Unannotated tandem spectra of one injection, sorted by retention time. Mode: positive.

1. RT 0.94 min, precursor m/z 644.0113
| ProductMz | rel_int |
| --- | --- |
| 105.0398 | 25 |
| 109.0718 | 43 |
| 167.0854 | 27 |
| 183.1027 | 25 |
| 196.0270 | 31 |
| 315.1467 | 27 |
| 322.1929 | 26 |
| 540.0114 | 24 |
| 565.2412 | 53 |
| 583.2571 | 40 |
| 584.2689 | 28 |
| 593.2332 | 57 |
| 594.2361 | 29 |
| 611.2520 | 26 |
| 625.2653 | 100 |
| 626.2764 | 41 |

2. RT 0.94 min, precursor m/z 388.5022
| ProductMz | rel_int |
| --- | --- |
| 93.0392 | 16 |
| 107.0566 | 31 |
| 109.0729 | 39 |
| 114.0639 | 19 |
| 121.0741 | 100 |
| 128.0816 | 19 |
| 135.0908 | 15 |
| 142.0987 | 16 |
| 163.0901 | 24 |
| 163.1271 | 31 |
| 174.9953 | 55 |
| 191.1619 | 17 |
| 201.1465 | 17 |
| 219.1581 | 78 |
| 231.0607 | 18 |
| 250.2020 | 33 |
| 275.0542 | 21 |
| 331.1202 | 62 |

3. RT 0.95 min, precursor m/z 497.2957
| ProductMz | rel_int |
| --- | --- |
| 343.1906 | 12 |
| 344.1936 | 4 |
| 345.2027 | 1 |
| 359.1862 | 2 |
| 361.2020 | 24 |
| 362.2044 | 5 |
| 363.2098 | 1 |
| 495.2794 | 6 |
| 497.2953 | 100 |

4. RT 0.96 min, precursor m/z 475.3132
| ProductMz | rel_int |
| --- | --- |
| 109.0738 | 11 |
| 125.0700 | 3 |
| 127.0860 | 7 |
| 136.0512 | 47 |
| 137.0545 | 6 |
| 153.0794 | 13 |
| 168.0807 | 100 |
| 169.0846 | 12 |
| 185.1091 | 69 |
| 186.1126 | 9 |
| 321.2073 | 25 |
| 322.2104 | 5 |
| 337.2025 | 3 |
| 339.2188 | 56 |
| 340.2216 | 13 |

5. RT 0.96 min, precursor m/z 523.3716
| ProductMz | rel_int |
| --- | --- |
| 100.0820 | 2 |
| 113.0327 | 11 |
| 126.0647 | 2 |
| 146.0944 | 2 |
| 252.1818 | 4 |
| 284.2093 | 2 |
| 343.1950 | 1 |
| 364.2414 | 2 |
| 379.2899 | 3 |
| 396.2683 | 32 |
| 397.2712 | 9 |
| 409.3007 | 2 |
| 459.3210 | 5 |
| 460.3150 | 2 |
| 491.2482 | 4 |
| 491.3424 | 10 |
| 492.3461 | 4 |
| 523.3716 | 100 |

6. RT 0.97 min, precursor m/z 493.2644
| ProductMz | rel_int |
| --- | --- |
| 185.1091 | 4 |
| 339.2193 | 5 |
| 341.1754 | 20 |
| 342.1775 | 6 |
| 343.1904 | 100 |
| 344.1932 | 19 |
| 345.1978 | 3 |
| 359.1882 | 4 |
| 361.2025 | 25 |
| 456.1175 | 7 |
| 493.2643 | 11 |

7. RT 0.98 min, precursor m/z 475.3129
| ProductMz | rel_int |
| --- | --- |
| 109.0735 | 11 |
| 125.0701 | 4 |
| 127.0854 | 7 |
| 136.0509 | 48 |
| 137.0551 | 6 |
| 153.0803 | 9 |
| 168.0805 | 100 |
| 169.0840 | 12 |
| 185.1089 | 54 |
| 186.1116 | 7 |
| 321.2068 | 10 |
| 322.2095 | 5 |
| 337.2005 | 4 |
| 339.2187 | 52 |
| 340.2212 | 12 |

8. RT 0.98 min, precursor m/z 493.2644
| ProductMz | rel_int |
| --- | --- |
| 341.1747 | 12 |
| 343.1902 | 100 |
| 344.1933 | 19 |
| 345.1962 | 3 |
| 361.2025 | 10 |
| 493.2632 | 9 |

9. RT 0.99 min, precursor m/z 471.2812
| ProductMz | rel_int |
| --- | --- |
| 109.0724 | 3 |
| 136.0513 | 48 |
| 137.0543 | 3 |
| 151.0525 | 8 |
| 153.0794 | 12 |
| 168.0807 | 100 |
| 169.0843 | 8 |
| 185.1087 | 51 |
| 186.1120 | 5 |
| 214.0350 | 4 |
| 319.1921 | 3 |
| 321.2067 | 31 |
| 322.2097 | 7 |
| 337.2038 | 3 |
| 339.2193 | 13 |

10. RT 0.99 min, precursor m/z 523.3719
| ProductMz | rel_int |
| --- | --- |
| 113.0324 | 14 |
| 146.0935 | 2 |
| 252.1820 | 5 |
| 253.1825 | 2 |
| 332.2108 | 2 |
| 343.1944 | 2 |
| 364.2455 | 2 |
| 379.2895 | 4 |
| 396.2679 | 36 |
| 397.2702 | 8 |
| 398.2720 | 2 |
| 409.2979 | 1 |
| 459.3195 | 7 |
| 460.3258 | 2 |
| 491.2455 | 3 |
| 491.3431 | 10 |
| 492.3456 | 3 |
| 523.3723 | 100 |

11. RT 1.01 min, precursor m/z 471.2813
| ProductMz | rel_int |
| --- | --- |
| 136.0511 | 50 |
| 137.0549 | 4 |
| 151.0523 | 11 |
| 153.0795 | 12 |
| 168.0809 | 100 |
| 169.0841 | 9 |
| 185.1090 | 52 |
| 186.1120 | 5 |
| 214.0369 | 4 |
| 319.1907 | 3 |
| 321.2075 | 42 |
| 322.2097 | 9 |
| 339.2206 | 6 |

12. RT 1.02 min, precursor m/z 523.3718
| ProductMz | rel_int |
| --- | --- |
| 105.0421 | 1 |
| 113.0324 | 15 |
| 126.0644 | 2 |
| 131.0607 | 1 |
| 146.0939 | 3 |
| 203.1279 | 1 |
| 252.1802 | 4 |
| 332.2146 | 2 |
| 364.2379 | 3 |
| 365.2508 | 1 |
| 379.2890 | 3 |
| 396.2681 | 40 |
| 397.2733 | 11 |
| 459.3165 | 11 |
| 460.3220 | 4 |
| 491.3436 | 14 |
| 492.3506 | 2 |
| 523.3721 | 100 |

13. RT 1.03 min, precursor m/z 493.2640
| ProductMz | rel_int |
| --- | --- |
| 341.1752 | 8 |
| 343.1906 | 100 |
| 344.1939 | 20 |
| 493.2645 | 14 |

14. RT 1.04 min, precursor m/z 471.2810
| ProductMz | rel_int |
| --- | --- |
| 109.0733 | 4 |
| 136.0515 | 50 |
| 151.0529 | 10 |
| 153.0791 | 13 |
| 168.0810 | 100 |
| 169.0844 | 10 |
| 185.1087 | 60 |
| 186.1136 | 6 |
| 321.2073 | 37 |
| 322.2101 | 9 |
| 335.1884 | 4 |

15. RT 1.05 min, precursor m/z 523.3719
| ProductMz | rel_int |
| --- | --- |
| 100.0828 | 2 |
| 105.0414 | 2 |
| 113.0326 | 8 |
| 126.0652 | 1 |
| 146.0938 | 1 |
| 149.1092 | 1 |
| 252.1810 | 4 |
| 253.1857 | 1 |
| 364.2420 | 1 |
| 379.2897 | 4 |
| 396.2214 | 1 |
| 396.2682 | 33 |
| 397.2711 | 10 |
| 459.3162 | 10 |
| 460.3181 | 3 |
| 491.3467 | 10 |
| 492.3526 | 4 |
| 523.3716 | 100 |

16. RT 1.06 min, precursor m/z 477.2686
| ProductMz | rel_int |
| --- | --- |
| 136.0507 | 1 |
| 168.0804 | 3 |
| 185.1084 | 1 |
| 323.2248 | 1 |
| 327.1595 | 2 |
| 341.1747 | 1 |
| 343.1900 | 11 |
| 344.1917 | 2 |
| 437.2324 | 1 |
| 475.2534 | 4 |
| 477.2685 | 100 |

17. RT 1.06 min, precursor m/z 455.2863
| ProductMz | rel_int |
| --- | --- |
| 79.0217 | 13 |
| 91.0236 | 7 |
| 95.0192 | 7 |
| 105.0414 | 5 |
| 107.0572 | 5 |
| 135.0560 | 8 |
| 136.0515 | 22 |
| 153.0799 | 5 |
| 168.0809 | 100 |
| 169.0839 | 9 |
| 185.1092 | 24 |
| 186.1119 | 3 |
| 321.2069 | 20 |
| 322.2106 | 5 |

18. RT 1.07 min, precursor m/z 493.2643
| ProductMz | rel_int |
| --- | --- |
| 168.0804 | 10 |
| 341.1727 | 5 |
| 343.1902 | 100 |
| 344.1920 | 20 |
| 345.1978 | 3 |
| 357.1713 | 13 |
| 358.1725 | 4 |
| 493.2640 | 55 |

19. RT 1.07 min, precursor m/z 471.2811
| ProductMz | rel_int |
| --- | --- |
| 79.0216 | 6 |
| 107.0570 | 5 |
| 135.0535 | 6 |
| 136.0511 | 49 |
| 137.0556 | 4 |
| 151.0526 | 14 |
| 152.0560 | 4 |
| 153.0803 | 10 |
| 168.0806 | 100 |
| 169.0843 | 11 |
| 185.1089 | 56 |
| 186.1126 | 6 |
| 321.2077 | 29 |
| 322.2079 | 5 |
| 335.1868 | 10 |
| 336.1898 | 4 |
| 341.1758 | 7 |
| 343.1883 | 4 |

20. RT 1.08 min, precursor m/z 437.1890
| ProductMz | rel_int |
| --- | --- |
| 105.0410 | 14 |
| 121.0737 | 5 |
| 136.0488 | 5 |
| 144.0541 | 6 |
| 184.0358 | 5 |
| 303.1190 | 6 |
| 303.1570 | 10 |
| 343.1960 | 7 |
| 381.1876 | 11 |
| 437.1891 | 100 |

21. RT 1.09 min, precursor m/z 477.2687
| ProductMz | rel_int |
| --- | --- |
| 136.0504 | 2 |
| 168.0804 | 3 |
| 185.1095 | 2 |
| 323.2225 | 1 |
| 327.1584 | 2 |
| 341.1748 | 1 |
| 342.1816 | 1 |
| 343.1905 | 12 |
| 344.1936 | 3 |
| 437.2361 | 1 |
| 475.2530 | 5 |
| 477.2683 | 100 |

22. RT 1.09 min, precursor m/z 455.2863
| ProductMz | rel_int |
| --- | --- |
| 79.0216 | 16 |
| 91.0236 | 7 |
| 95.0188 | 7 |
| 105.0412 | 5 |
| 107.0571 | 5 |
| 135.0560 | 7 |
| 136.0514 | 26 |
| 153.0795 | 5 |
| 168.0807 | 100 |
| 169.0842 | 11 |
| 185.1087 | 25 |
| 321.2072 | 19 |
| 322.2112 | 3 |

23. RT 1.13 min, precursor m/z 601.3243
| ProductMz | rel_int |
| --- | --- |
| 168.0812 | 2 |
| 256.1122 | 2 |
| 341.1816 | 1 |
| 343.1894 | 9 |
| 344.1919 | 2 |
| 465.2315 | 12 |
| 466.2342 | 4 |
| 467.2438 | 1 |
| 551.2298 | 1 |
| 567.2556 | 1 |
| 599.2489 | 1 |
| 599.3045 | 2 |
| 601.3231 | 100 |

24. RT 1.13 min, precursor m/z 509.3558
| ProductMz | rel_int |
| --- | --- |
| 100.0824 | 19 |
| 136.0366 | 12 |
| 146.0940 | 24 |
| 203.1250 | 8 |
| 252.1834 | 18 |
| 332.2114 | 10 |
| 350.2244 | 81 |
| 351.2265 | 16 |
| 364.2430 | 12 |
| 382.2499 | 37 |
| 383.2518 | 10 |
| 433.3411 | 7 |
| 449.3370 | 32 |
| 450.3332 | 10 |
| 477.3289 | 100 |
| 478.3326 | 37 |
| 479.3255 | 12 |
| 509.3548 | 45 |

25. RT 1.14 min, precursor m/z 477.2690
| ProductMz | rel_int |
| --- | --- |
| 136.0508 | 2 |
| 168.0801 | 4 |
| 185.1084 | 2 |
| 321.1585 | 1 |
| 321.2087 | 1 |
| 323.2227 | 2 |
| 327.1586 | 2 |
| 341.1750 | 1 |
| 342.1816 | 1 |
| 343.1901 | 12 |
| 344.1914 | 3 |
| 353.1845 | 1 |
| 437.2370 | 1 |
| 475.2521 | 5 |
| 477.2686 | 100 |

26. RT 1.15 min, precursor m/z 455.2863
| ProductMz | rel_int |
| --- | --- |
| 79.0215 | 17 |
| 91.0234 | 9 |
| 95.0188 | 8 |
| 105.0417 | 3 |
| 107.0571 | 5 |
| 135.0551 | 9 |
| 136.0511 | 27 |
| 153.0792 | 4 |
| 168.0807 | 100 |
| 169.0846 | 12 |
| 185.1089 | 22 |
| 321.2074 | 18 |
| 322.2110 | 5 |

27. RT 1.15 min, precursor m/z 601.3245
| ProductMz | rel_int |
| --- | --- |
| 168.0775 | 1 |
| 341.1753 | 1 |
| 343.1902 | 12 |
| 344.1923 | 3 |
| 465.2343 | 10 |
| 466.2376 | 2 |
| 599.3094 | 4 |
| 601.3242 | 100 |

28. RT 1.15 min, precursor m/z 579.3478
| ProductMz | rel_int |
| --- | --- |
| 107.0207 | 20 |
| 136.0520 | 16 |
| 147.0199 | 35 |
| 157.0435 | 9 |
| 168.0802 | 100 |
| 169.0828 | 9 |
| 185.1085 | 38 |
| 213.1107 | 86 |
| 214.1135 | 13 |
| 292.1758 | 12 |
| 321.2077 | 61 |
| 322.2090 | 14 |
| 323.1861 | 16 |
| 420.2290 | 41 |
| 421.2326 | 11 |
| 443.2506 | 16 |
| 452.2546 | 27 |
| 547.3320 | 11 |

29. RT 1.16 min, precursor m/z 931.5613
| ProductMz | rel_int |
| --- | --- |
| 475.2563 | 11 |
| 477.2687 | 100 |
| 478.2706 | 28 |
| 479.2743 | 8 |
| 677.3988 | 3 |

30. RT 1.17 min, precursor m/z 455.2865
| ProductMz | rel_int |
| --- | --- |
| 79.0220 | 16 |
| 91.0239 | 10 |
| 95.0197 | 7 |
| 105.0403 | 7 |
| 107.0573 | 6 |
| 128.0440 | 4 |
| 135.0553 | 4 |
| 136.0515 | 28 |
| 153.0806 | 6 |
| 168.0807 | 100 |
| 169.0851 | 9 |
| 185.1088 | 21 |
| 321.2084 | 16 |

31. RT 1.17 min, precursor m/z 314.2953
| ProductMz | rel_int |
| --- | --- |
| 86.0668 | 5 |
| 100.0830 | 37 |
| 105.0421 | 5 |
| 142.1353 | 100 |
| 143.1384 | 11 |
| 202.1620 | 95 |
| 203.1661 | 8 |
| 314.2943 | 16 |

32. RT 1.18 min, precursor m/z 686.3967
| ProductMz | rel_int |
| --- | --- |
| 164.0852 | 63 |
| 165.0879 | 6 |
| 224.1478 | 7 |
| 232.1180 | 3 |
| 248.1118 | 5 |
| 250.1290 | 48 |
| 251.1331 | 7 |
| 260.1145 | 12 |
| 276.1104 | 7 |
| 278.1264 | 100 |
| 279.1305 | 17 |
| 288.1462 | 3 |
| 403.2196 | 4 |
| 405.2326 | 49 |
| 406.2340 | 13 |
| 532.3378 | 14 |
| 533.3362 | 4 |

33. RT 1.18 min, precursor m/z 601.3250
| ProductMz | rel_int |
| --- | --- |
| 144.0571 | 1 |
| 341.1789 | 1 |
| 343.1913 | 14 |
| 344.1942 | 3 |
| 463.2185 | 1 |
| 465.2307 | 9 |
| 466.2347 | 2 |
| 551.2303 | 1 |
| 558.0215 | 1 |
| 599.3094 | 6 |
| 601.3242 | 100 |

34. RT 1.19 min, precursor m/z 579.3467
| ProductMz | rel_int |
| --- | --- |
| 107.0202 | 30 |
| 136.0504 | 16 |
| 147.0212 | 46 |
| 157.0429 | 17 |
| 168.0811 | 100 |
| 169.0848 | 8 |
| 185.1087 | 37 |
| 213.1102 | 74 |
| 214.1152 | 17 |
| 231.1228 | 19 |
| 321.2070 | 66 |
| 322.2119 | 14 |
| 323.1878 | 18 |
| 420.2304 | 43 |
| 443.2471 | 33 |
| 452.2569 | 45 |
| 453.2568 | 10 |
| 547.3380 | 9 |

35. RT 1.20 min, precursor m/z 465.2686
| ProductMz | rel_int |
| --- | --- |
| 168.0813 | 1 |
| 185.1089 | 1 |
| 329.1738 | 11 |
| 330.1779 | 2 |
| 343.1907 | 18 |
| 344.1938 | 4 |
| 463.2499 | 1 |
| 465.2683 | 100 |

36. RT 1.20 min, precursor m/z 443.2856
| ProductMz | rel_int |
| --- | --- |
| 136.0513 | 53 |
| 137.0553 | 6 |
| 153.0793 | 12 |
| 168.0808 | 100 |
| 169.0842 | 10 |
| 185.1091 | 49 |
| 186.1113 | 6 |
| 307.1905 | 25 |
| 308.1940 | 5 |
| 321.2069 | 23 |
| 322.2101 | 5 |

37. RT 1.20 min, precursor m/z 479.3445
| ProductMz | rel_int |
| --- | --- |
| 136.0511 | 58 |
| 137.0552 | 9 |
| 153.0791 | 15 |
| 168.0807 | 100 |
| 169.0847 | 10 |
| 185.1090 | 76 |
| 186.1121 | 7 |
| 321.2079 | 5 |
| 323.2231 | 65 |
| 324.2256 | 15 |
| 341.2341 | 10 |
| 345.2043 | 3 |
| 477.2691 | 10 |

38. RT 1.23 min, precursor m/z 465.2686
| ProductMz | rel_int |
| --- | --- |
| 168.0801 | 1 |
| 329.1742 | 13 |
| 330.1771 | 3 |
| 343.1905 | 15 |
| 344.1930 | 4 |
| 462.3032 | 1 |
| 463.2527 | 1 |
| 465.2682 | 100 |

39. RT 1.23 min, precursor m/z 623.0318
| ProductMz | rel_int |
| --- | --- |
| 289.9310 | 5 |
| 331.9448 | 9 |
| 351.9522 | 6 |
| 393.9643 | 17 |
| 413.9706 | 10 |
| 415.9668 | 10 |
| 455.9828 | 15 |
| 457.9780 | 5 |
| 475.9904 | 16 |
| 477.9861 | 28 |
| 540.0043 | 71 |
| 541.0065 | 8 |
| 558.0154 | 24 |
| 623.0320 | 100 |

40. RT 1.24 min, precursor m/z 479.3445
| ProductMz | rel_int |
| --- | --- |
| 136.0512 | 59 |
| 137.0550 | 6 |
| 153.0798 | 17 |
| 168.0808 | 100 |
| 169.0847 | 13 |
| 185.1089 | 71 |
| 186.1108 | 11 |
| 291.1937 | 3 |
| 321.2069 | 3 |
| 323.2226 | 79 |
| 324.2258 | 14 |
| 341.2352 | 5 |

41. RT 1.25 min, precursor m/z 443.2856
| ProductMz | rel_int |
| --- | --- |
| 136.0511 | 55 |
| 137.0547 | 6 |
| 153.0798 | 12 |
| 168.0808 | 100 |
| 169.0840 | 10 |
| 185.1089 | 46 |
| 186.1130 | 5 |
| 307.1902 | 24 |
| 308.1931 | 5 |
| 321.2070 | 20 |
| 322.2104 | 4 |

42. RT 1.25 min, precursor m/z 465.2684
| ProductMz | rel_int |
| --- | --- |
| 329.1741 | 12 |
| 330.1776 | 2 |
| 343.1899 | 16 |
| 344.1943 | 3 |
| 462.3056 | 1 |
| 463.2536 | 1 |
| 465.2681 | 100 |

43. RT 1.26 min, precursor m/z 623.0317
| ProductMz | rel_int |
| --- | --- |
| 289.9313 | 5 |
| 331.9453 | 8 |
| 351.9507 | 5 |
| 393.9637 | 15 |
| 413.9713 | 10 |
| 415.9670 | 9 |
| 455.9836 | 14 |
| 457.9787 | 4 |
| 475.9896 | 16 |
| 477.9858 | 27 |
| 540.0043 | 74 |
| 541.0064 | 8 |
| 558.0160 | 24 |
| 623.0320 | 100 |

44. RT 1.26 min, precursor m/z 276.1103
| ProductMz | rel_int |
| --- | --- |
| 79.0269 | 4 |
| 91.0238 | 14 |
| 93.0404 | 8 |
| 99.0150 | 100 |
| 100.0190 | 6 |
| 105.0410 | 18 |
| 117.0423 | 11 |
| 118.0456 | 3 |
| 119.0586 | 11 |
| 131.0611 | 9 |
| 137.0335 | 6 |
| 144.0675 | 4 |
| 145.0759 | 7 |
| 148.9989 | 5 |
| 150.0683 | 100 |
| 151.0715 | 15 |
| 158.0811 | 4 |
| 274.2595 | 5 |

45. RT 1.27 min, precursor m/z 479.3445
| ProductMz | rel_int |
| --- | --- |
| 136.0513 | 48 |
| 137.0569 | 5 |
| 153.0796 | 11 |
| 168.0808 | 100 |
| 169.0842 | 9 |
| 185.1087 | 71 |
| 186.1121 | 7 |
| 291.1944 | 3 |
| 323.2224 | 66 |
| 324.2247 | 12 |
| 341.2350 | 6 |

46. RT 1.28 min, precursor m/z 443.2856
| ProductMz | rel_int |
| --- | --- |
| 136.0511 | 59 |
| 137.0545 | 6 |
| 153.0799 | 13 |
| 168.0807 | 100 |
| 169.0845 | 10 |
| 185.1089 | 45 |
| 186.1124 | 5 |
| 307.1909 | 21 |
| 308.1946 | 4 |
| 321.2073 | 17 |
| 322.2109 | 4 |

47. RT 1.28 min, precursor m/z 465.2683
| ProductMz | rel_int |
| --- | --- |
| 329.1743 | 14 |
| 330.1772 | 3 |
| 343.1907 | 15 |
| 344.1936 | 4 |
| 462.3033 | 1 |
| 463.2539 | 1 |
| 465.2682 | 100 |

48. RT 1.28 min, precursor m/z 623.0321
| ProductMz | rel_int |
| --- | --- |
| 289.9307 | 4 |
| 331.9443 | 8 |
| 351.9514 | 6 |
| 393.9643 | 15 |
| 413.9709 | 10 |
| 415.9671 | 9 |
| 455.9833 | 13 |
| 457.9791 | 4 |
| 475.9894 | 16 |
| 477.9855 | 29 |
| 478.9828 | 4 |
| 540.0041 | 76 |
| 541.0066 | 9 |
| 558.0148 | 23 |
| 623.0319 | 100 |

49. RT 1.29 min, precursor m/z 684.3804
| ProductMz | rel_int |
| --- | --- |
| 99.0147 | 22 |
| 150.0684 | 66 |
| 151.0718 | 7 |
| 224.1482 | 4 |
| 248.1133 | 15 |
| 249.1167 | 3 |
| 276.1103 | 100 |
| 277.1136 | 18 |
| 403.2157 | 22 |
| 404.2207 | 5 |
| 530.3205 | 4 |

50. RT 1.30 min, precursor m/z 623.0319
| ProductMz | rel_int |
| --- | --- |
| 289.9318 | 5 |
| 290.9153 | 3 |
| 291.9261 | 3 |
| 331.9445 | 10 |
| 351.9518 | 6 |
| 373.9561 | 3 |
| 393.9642 | 18 |
| 413.9716 | 11 |
| 415.9667 | 11 |
| 455.9832 | 15 |
| 457.9791 | 5 |
| 475.9901 | 19 |
| 477.9858 | 32 |
| 540.0041 | 79 |
| 541.0078 | 10 |
| 558.0152 | 27 |
| 623.0319 | 100 |

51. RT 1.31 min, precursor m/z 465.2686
| ProductMz | rel_int |
| --- | --- |
| 136.0527 | 1 |
| 168.0814 | 1 |
| 185.1087 | 1 |
| 329.1738 | 16 |
| 330.1781 | 4 |
| 343.1904 | 11 |
| 344.1933 | 3 |
| 345.1935 | 1 |
| 462.3098 | 1 |
| 463.2523 | 1 |
| 463.3067 | 1 |
| 465.2682 | 100 |

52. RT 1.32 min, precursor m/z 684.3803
| ProductMz | rel_int |
| --- | --- |
| 99.0146 | 20 |
| 150.0684 | 59 |
| 151.0717 | 6 |
| 201.0511 | 3 |
| 224.1483 | 3 |
| 248.1135 | 19 |
| 249.1174 | 3 |
| 276.1104 | 100 |
| 277.1143 | 16 |
| 403.2164 | 22 |
| 404.2193 | 6 |
| 530.3214 | 6 |
| 623.1332 | 4 |

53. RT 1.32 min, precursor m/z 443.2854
| ProductMz | rel_int |
| --- | --- |
| 136.0506 | 60 |
| 137.0548 | 4 |
| 153.0796 | 14 |
| 168.0813 | 100 |
| 169.0840 | 13 |
| 185.1083 | 53 |
| 186.1107 | 5 |
| 307.1912 | 32 |
| 308.1948 | 8 |
| 321.2077 | 15 |
| 441.2686 | 12 |

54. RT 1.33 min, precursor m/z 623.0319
| ProductMz | rel_int |
| --- | --- |
| 269.9246 | 4 |
| 289.9321 | 6 |
| 331.9442 | 10 |
| 351.9519 | 7 |
| 353.9468 | 4 |
| 393.9646 | 19 |
| 395.9600 | 4 |
| 413.9713 | 12 |
| 415.9671 | 11 |
| 455.9829 | 16 |
| 457.9792 | 5 |
| 475.9900 | 20 |
| 477.9859 | 30 |
| 478.9850 | 4 |
| 540.0042 | 82 |
| 541.0063 | 9 |
| 558.0151 | 29 |
| 623.0318 | 100 |

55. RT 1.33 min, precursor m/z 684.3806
| ProductMz | rel_int |
| --- | --- |
| 99.0147 | 15 |
| 150.0683 | 47 |
| 151.0717 | 5 |
| 164.0856 | 7 |
| 201.0514 | 3 |
| 224.1486 | 4 |
| 248.1139 | 33 |
| 249.1176 | 5 |
| 276.1104 | 100 |
| 277.1141 | 16 |
| 403.2165 | 31 |
| 404.2196 | 7 |
| 530.3204 | 9 |
| 623.1329 | 4 |

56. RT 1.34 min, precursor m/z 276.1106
| ProductMz | rel_int |
| --- | --- |
| 81.0392 | 8 |
| 91.0242 | 17 |
| 99.0146 | 81 |
| 105.0410 | 16 |
| 109.0379 | 9 |
| 117.0422 | 8 |
| 119.0577 | 11 |
| 131.0607 | 7 |
| 133.0753 | 8 |
| 135.0414 | 8 |
| 137.0358 | 57 |
| 138.0381 | 8 |
| 145.0775 | 8 |
| 147.0950 | 7 |
| 149.0697 | 6 |
| 150.0688 | 100 |
| 151.0724 | 11 |
| 164.0861 | 9 |

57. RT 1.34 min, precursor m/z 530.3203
| ProductMz | rel_int |
| --- | --- |
| 99.0144 | 19 |
| 128.0809 | 5 |
| 150.0683 | 54 |
| 151.0709 | 3 |
| 156.0790 | 6 |
| 164.0853 | 44 |
| 165.0878 | 5 |
| 224.1488 | 14 |
| 248.1140 | 100 |
| 249.1185 | 18 |
| 276.1103 | 81 |
| 277.1142 | 15 |
| 343.1922 | 4 |
| 403.2162 | 19 |
| 404.2205 | 7 |
| 495.2819 | 3 |

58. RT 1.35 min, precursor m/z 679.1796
| ProductMz | rel_int |
| --- | --- |
| 99.0146 | 12 |
| 121.0751 | 22 |
| 150.0687 | 42 |
| 157.0555 | 15 |
| 184.0230 | 28 |
| 201.0513 | 44 |
| 248.1129 | 52 |
| 276.1109 | 100 |
| 357.0945 | 19 |
| 383.0777 | 22 |
| 385.0916 | 14 |
| 393.0722 | 15 |
| 401.0880 | 24 |
| 403.2167 | 42 |
| 585.1594 | 31 |
| 621.1376 | 40 |
| 622.1411 | 11 |
| 623.1351 | 29 |

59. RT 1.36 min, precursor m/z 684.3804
| ProductMz | rel_int |
| --- | --- |
| 99.0147 | 13 |
| 150.0684 | 34 |
| 151.0723 | 3 |
| 156.0796 | 6 |
| 164.0856 | 16 |
| 224.1486 | 3 |
| 248.1139 | 58 |
| 249.1170 | 10 |
| 276.1105 | 100 |
| 277.1137 | 16 |
| 403.2163 | 43 |
| 404.2189 | 10 |
| 530.3201 | 16 |
| 531.3236 | 5 |

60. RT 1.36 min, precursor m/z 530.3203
| ProductMz | rel_int |
| --- | --- |
| 99.0153 | 7 |
| 121.0392 | 3 |
| 128.0823 | 3 |
| 150.0681 | 24 |
| 156.0778 | 3 |
| 164.0853 | 51 |
| 165.0885 | 8 |
| 190.0656 | 5 |
| 224.1490 | 7 |
| 248.1138 | 100 |
| 249.1168 | 14 |
| 276.1101 | 68 |
| 277.1134 | 12 |
| 343.1908 | 4 |
| 403.2159 | 17 |
| 404.2238 | 4 |
| 495.2791 | 5 |
| 530.3243 | 4 |

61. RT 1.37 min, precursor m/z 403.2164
| ProductMz | rel_int |
| --- | --- |
| 99.0147 | 12 |
| 115.9316 | 5 |
| 121.0378 | 4 |
| 150.0685 | 36 |
| 151.0712 | 7 |
| 164.0859 | 100 |
| 164.9621 | 3 |
| 165.0878 | 11 |
| 190.0683 | 7 |
| 248.1135 | 56 |
| 249.1163 | 9 |
| 276.1104 | 8 |
| 400.2756 | 7 |
| 401.2762 | 6 |

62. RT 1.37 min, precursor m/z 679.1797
| ProductMz | rel_int |
| --- | --- |
| 121.0746 | 23 |
| 150.0685 | 22 |
| 164.0851 | 18 |
| 184.0233 | 25 |
| 201.0511 | 42 |
| 248.1140 | 81 |
| 276.1104 | 100 |
| 357.0946 | 15 |
| 383.0759 | 19 |
| 385.0916 | 16 |
| 393.0739 | 17 |
| 401.0887 | 24 |
| 403.2166 | 54 |
| 530.3195 | 16 |
| 585.1584 | 31 |
| 621.1361 | 48 |
| 622.1389 | 15 |
| 623.1337 | 36 |

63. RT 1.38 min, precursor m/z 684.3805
| ProductMz | rel_int |
| --- | --- |
| 99.0147 | 6 |
| 150.0685 | 16 |
| 156.0797 | 7 |
| 164.0854 | 24 |
| 224.1485 | 3 |
| 248.1138 | 81 |
| 249.1169 | 12 |
| 276.1103 | 100 |
| 277.1139 | 15 |
| 403.2163 | 52 |
| 404.2197 | 14 |
| 530.3205 | 21 |
| 531.3239 | 7 |

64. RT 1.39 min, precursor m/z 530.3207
| ProductMz | rel_int |
| --- | --- |
| 128.0816 | 4 |
| 150.0687 | 5 |
| 156.0799 | 4 |
| 164.0855 | 46 |
| 165.0886 | 9 |
| 248.1141 | 100 |
| 249.1180 | 17 |
| 276.1108 | 52 |
| 277.1138 | 13 |
| 343.1907 | 9 |
| 403.2171 | 18 |
| 404.2181 | 7 |
| 495.2798 | 6 |

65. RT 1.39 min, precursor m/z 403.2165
| ProductMz | rel_int |
| --- | --- |
| 99.0151 | 9 |
| 115.9322 | 3 |
| 133.9443 | 4 |
| 150.0678 | 16 |
| 163.0762 | 3 |
| 164.0855 | 100 |
| 165.0889 | 11 |
| 190.0681 | 6 |
| 248.1136 | 43 |
| 249.1162 | 7 |
| 276.1075 | 7 |
| 307.1225 | 3 |
| 309.1613 | 3 |
| 325.1360 | 6 |
| 327.1809 | 6 |
| 400.2747 | 6 |
| 401.2777 | 5 |

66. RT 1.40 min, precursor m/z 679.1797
| ProductMz | rel_int |
| --- | --- |
| 121.0752 | 21 |
| 157.0561 | 12 |
| 164.0857 | 32 |
| 184.0231 | 24 |
| 201.0514 | 36 |
| 248.1139 | 90 |
| 276.1107 | 100 |
| 357.0952 | 15 |
| 383.0768 | 19 |
| 385.0898 | 14 |
| 393.0735 | 14 |
| 401.0886 | 20 |
| 403.2164 | 51 |
| 530.3193 | 17 |
| 585.1619 | 30 |
| 621.1362 | 35 |
| 622.1412 | 12 |
| 623.1346 | 30 |

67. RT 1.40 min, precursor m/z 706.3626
| ProductMz | rel_int |
| --- | --- |
| 431.2398 | 2 |
| 607.1404 | 4 |
| 608.1448 | 2 |
| 609.1390 | 8 |
| 610.1425 | 3 |
| 611.1411 | 1 |
| 622.3382 | 10 |
| 623.3434 | 3 |
| 624.3431 | 2 |
| 644.0120 | 2 |
| 645.1113 | 2 |
| 647.1105 | 1 |
| 665.1843 | 1 |
| 667.1863 | 3 |
| 668.1870 | 1 |
| 703.1599 | 1 |
| 704.1703 | 2 |
| 706.3618 | 100 |

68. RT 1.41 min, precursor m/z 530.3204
| ProductMz | rel_int |
| --- | --- |
| 128.0803 | 4 |
| 156.0798 | 4 |
| 164.0857 | 54 |
| 165.0879 | 5 |
| 190.0688 | 3 |
| 224.1495 | 4 |
| 248.1131 | 100 |
| 249.1167 | 14 |
| 276.1100 | 54 |
| 277.1150 | 9 |
| 343.1899 | 6 |
| 403.2152 | 19 |
| 404.2215 | 5 |
| 495.2777 | 6 |
| 530.3214 | 4 |

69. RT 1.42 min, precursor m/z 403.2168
| ProductMz | rel_int |
| --- | --- |
| 99.0150 | 7 |
| 121.0393 | 5 |
| 150.0699 | 4 |
| 164.0853 | 100 |
| 165.0883 | 9 |
| 190.0681 | 4 |
| 248.1143 | 44 |
| 249.1164 | 7 |
| 276.1092 | 8 |
| 307.1248 | 3 |
| 309.1618 | 12 |
| 325.1348 | 7 |
| 327.1763 | 9 |
| 400.2768 | 9 |
| 401.2793 | 8 |

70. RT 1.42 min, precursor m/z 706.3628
| ProductMz | rel_int |
| --- | --- |
| 431.2427 | 2 |
| 500.2631 | 2 |
| 565.1526 | 1 |
| 607.1428 | 3 |
| 608.1459 | 1 |
| 609.1384 | 4 |
| 610.1418 | 2 |
| 622.3419 | 11 |
| 623.3447 | 6 |
| 624.3477 | 2 |
| 644.0083 | 2 |
| 645.1172 | 2 |
| 667.1830 | 2 |
| 668.1904 | 2 |
| 669.1945 | 1 |
| 703.1710 | 1 |
| 704.1695 | 1 |
| 706.3621 | 100 |

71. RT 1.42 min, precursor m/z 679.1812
| ProductMz | rel_int |
| --- | --- |
| 121.0740 | 9 |
| 157.0560 | 9 |
| 164.0858 | 25 |
| 184.0235 | 13 |
| 201.0511 | 21 |
| 248.1140 | 99 |
| 276.1107 | 100 |
| 357.0955 | 8 |
| 383.0758 | 9 |
| 385.0907 | 8 |
| 393.0730 | 8 |
| 401.0873 | 12 |
| 403.2166 | 51 |
| 530.3191 | 18 |
| 585.1588 | 13 |
| 587.1615 | 8 |
| 621.1365 | 19 |
| 623.1319 | 12 |

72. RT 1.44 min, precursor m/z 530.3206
| ProductMz | rel_int |
| --- | --- |
| 121.0385 | 3 |
| 164.0855 | 57 |
| 165.0883 | 6 |
| 248.1137 | 100 |
| 249.1168 | 13 |
| 276.1105 | 46 |
| 277.1130 | 9 |
| 343.1919 | 6 |
| 403.2173 | 19 |
| 404.2202 | 4 |
| 495.2779 | 3 |

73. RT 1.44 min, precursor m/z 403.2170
| ProductMz | rel_int |
| --- | --- |
| 115.9334 | 5 |
| 117.9345 | 3 |
| 121.0376 | 3 |
| 133.9478 | 4 |
| 163.0790 | 3 |
| 164.0857 | 100 |
| 165.0881 | 10 |
| 248.1145 | 37 |
| 249.1199 | 5 |
| 276.1089 | 4 |
| 307.1263 | 6 |
| 309.1615 | 7 |
| 325.1367 | 3 |
| 327.1726 | 9 |
| 400.2753 | 11 |

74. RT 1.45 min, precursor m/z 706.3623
| ProductMz | rel_int |
| --- | --- |
| 277.1400 | 1 |
| 329.1377 | 1 |
| 358.1443 | 1 |
| 431.2380 | 3 |
| 500.2653 | 2 |
| 602.0231 | 1 |
| 607.1481 | 2 |
| 609.1388 | 2 |
| 610.1392 | 1 |
| 622.0345 | 1 |
| 622.3384 | 13 |
| 623.3444 | 4 |
| 624.3445 | 2 |
| 644.0040 | 2 |
| 667.2036 | 3 |
| 669.2083 | 1 |
| 706.3621 | 100 |

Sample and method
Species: Moorena bouillonii
Mass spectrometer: impact HD
Study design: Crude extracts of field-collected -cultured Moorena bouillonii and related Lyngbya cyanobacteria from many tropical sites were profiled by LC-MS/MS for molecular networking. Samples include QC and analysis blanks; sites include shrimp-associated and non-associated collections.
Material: cyanobacterial biomass
Setting: Saipan
Latitude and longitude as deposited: 15.16 N, 145.76 E
Extract: dichloromethane-methanol (2:1)
Shrimp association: shrimp
Title: Moorena bouillonii extracts
